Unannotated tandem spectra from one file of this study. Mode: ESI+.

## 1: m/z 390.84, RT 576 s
{"productMz": [190.89,199.94,264.82,270.84,271.82,272.80,273.82,274.71,275.84,322.76,329.95,330.86,331.84,332.79,333.90,347.76,348.81,349.79,350.79,351.84,352.80,353.83,354.77,355.86,360.25,371.84,372.80,373.89],
 "relInt": [65,41,63,26,147,156,174,201,30,42,141,157,262,999,156,46,52,49,62,45,22,64,389,43,35,86,255,73]}

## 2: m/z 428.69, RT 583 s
{"productMz": [190.98,196.70,218.90,254.76,308.79,309.83,310.77,311.77,312.67,313.80,360.78,367.90,368.80,369.86,370.72,371.91,382.89,385.88,386.79,387.84,388.68,390.20,391.25,392.16,393.04,409.82,410.85,411.87],
 "relInt": [71,456,287,84,96,123,271,208,984,34,38,212,282,407,999,131,28,35,132,31,36,787,287,285,116,105,143,52]}

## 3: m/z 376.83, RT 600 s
{"productMz": [186.83,190.99,199.93,244.85,255.92,256.67,257.84,258.67,259.83,260.68,261.86,308.75,315.87,316.80,317.88,318.74,319.86,333.83,334.85,335.80,337.84,338.80,339.82,340.75,341.86,357.91,358.90,359.76],
 "relInt": [35,86,107,38,35,352,347,999,254,400,33,87,263,249,412,575,400,55,101,89,49,44,143,173,236,251,219,224]}

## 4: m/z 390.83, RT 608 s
{"productMz": [190.87,199.95,264.81,270.94,271.84,272.74,273.82,274.72,275.89,322.76,329.90,330.83,331.88,332.81,333.89,347.87,348.73,349.70,350.82,351.84,352.86,353.77,354.76,355.85,360.23,371.87,372.80,373.88],
 "relInt": [65,36,66,29,145,180,173,186,31,45,134,176,285,999,147,50,48,55,66,40,30,59,388,41,33,108,245,89]}

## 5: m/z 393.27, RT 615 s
{"productMz": [218.90,220.00,266.76,274.72,275.88,276.86,277.91,324.74,331.93,332.95,334.00,334.80,335.84,350.72,354.75,356.70,357.91,374.02,374.86,375.90],
 "relInt": [310,23,26,73,21,310,34,26,24,999,283,283,122,40,78,63,42,43,127,58]}

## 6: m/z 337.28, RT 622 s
{"productMz": [132.86,163.92,208.94,210.07,218.89,219.90,220.75,221.89,276.88,277.86,278.83,279.85,293.98,294.89,300.98,302.00,317.97,318.96,319.93],
 "relInt": [21,35,21,22,999,56,87,48,37,29,381,132,41,29,96,34,52,855,309]}

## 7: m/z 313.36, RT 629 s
{"productMz": [132.82,196.68,217.96,244.82,252.81,253.81,254.87,255.86,270.59,271.79,276.85,294.72,295.89],
 "relInt": [46,368,20,31,999,210,633,208,104,31,108,533,106]}

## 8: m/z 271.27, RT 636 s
{"productMz": [209.96,210.88,211.91,212.84,213.82,228.83,234.84,252.81,253.91],
 "relInt": [21,34,35,191,999,55,106,527,69]}

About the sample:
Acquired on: LTQ FT
This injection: material: A549 epithelial cells; time: 24 hours; method: nanoDESI scan range 120-600 m/z; run type: medium control
Dataset: A549 Epithelial cell Bacteria Interaction NanoDESI-MS/MS
MassIVE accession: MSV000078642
